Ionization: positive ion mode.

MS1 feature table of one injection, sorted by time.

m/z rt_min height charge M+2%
248.865 18.22 8.1e0 - -
288.863 18.22 8.0e0 - -
293.836 18.23 5.6e1 - -
117.940 18.23 2.8e1 - -
311.843 18.23 1.0e1 - -
264.860 18.23 9.1e0 - -
110.020 18.24 3.9e1 - -
153.943 18.24 1.7e1 - -
137.972 18.24 1.2e1 - -
125.473 18.24 1.2e1 - -
406.757 18.24 1.1e1 - -
131.973 18.25 1.7e1 - -
453.764 18.25 1.4e1 - -
136.466 18.25 6.1e0 - -
115.970 18.26 4.5e1 - -
195.909 18.26 1.3e1 - -
417.725 18.26 8.1e0 - -
127.455 18.27 8.1e0 - -
139.033 18.27 7.2e0 - -
287.874 18.28 4.8e1 - -
111.523 18.28 5.1e0 - -
338.823 18.29 3.9e1 - -
488.651 18.29 6.1e0 - -
186.951 18.30 4.4e1 - -
145.933 18.31 3.3e1 - -
234.944 18.31 2.8e1 - -
490.688 18.31 5.1e0 - -
275.868 18.32 1.9e1 - -
159.969 18.33 4.2e1 - -
125.470 18.33 6.1e0 - -
453.755 18.34 7.1e0 - -
263.857 18.36 3.1e1 - -
115.969 18.36 1.9e1 - -
108.969 18.37 7.1e0 - -
107.956 18.38 1.2e1 - -
125.966 18.38 1.0e1 - -
159.966 18.38 3.5e1 - -
363.777 18.39 2.1e1 - -
101.969 18.39 7.5e0 - -
145.936 18.40 5.5e1 - -
111.974 18.40 3.6e1 - -
144.936 18.40 1.1e1 - -
310.835 18.41 1.9e1 - -
453.747 18.42 8.1e0 - -
408.763 18.43 2.6e1 - -
338.821 18.43 2.5e1 - -
108.964 18.43 6.1e0 - -
114.969 18.43 3.3e1 - -
336.834 18.43 1.0e1 - -
210.919 18.43 7.1e0 - -
282.838 18.43 6.1e0 - -
211.923 18.44 7.1e0 - -
115.977 18.45 1.9e1 - -
235.867 18.45 1.0e1 - -
115.966 18.46 1.7e1 - -
163.939 18.47 1.2e1 - -
340.823 18.47 7.1e0 - -
171.993 18.48 6.1e0 - -
146.943 18.49 3.1e1 - -
112.963 18.49 1.6e1 - -
137.969 18.49 8.1e0 - -
258.875 18.49 5.4e1 - -
100.935 18.49 1.9e1 - -
195.913 18.50 1.2e1 - -
143.963 18.51 4.2e1 - -
111.969 18.52 2.0e1 - -
338.823 18.53 3.2e1 - -
414.718 18.53 2.0e1 - -
116.953 18.54 7.1e0 - -
275.875 18.54 1.4e1 - -
145.933 18.55 3.7e1 - -
182.972 18.56 2.9e1 - -
235.860 18.56 1.4e1 - -
293.831 18.56 7.7e0 - -
258.882 18.57 4.3e1 - -
140.997 18.57 8.1e0 - -
163.941 18.58 1.3e1 - -
281.046 18.58 7.1e0 - -
140.961 18.59 8.1e0 - -
406.757 18.59 6.1e0 - -
186.956 18.60 3.6e1 - -
126.967 18.60 1.1e1 - -
135.948 18.61 3.1e1 - -
101.966 18.62 6.1e0 - -
276.890 18.63 1.4e1 - -
143.963 18.65 3.7e1 - -
112.959 18.65 1.5e1 - -
256.871 18.65 8.1e0 - -
139.025 18.65 8.1e0 - -
100.938 18.68 2.6e1 - -
235.865 18.68 1.3e1 - -
145.933 18.69 4.4e1 - -
293.830 18.69 1.3e1 - -
195.917 18.69 1.3e1 - -
101.947 18.69 6.1e0 - -
107.955 18.71 2.3e1 - -
241.878 18.71 1.8e1 - -
193.918 18.71 3.1e1 - -
107.958 18.71 1.6e1 - -
217.850 18.71 7.1e0 - -
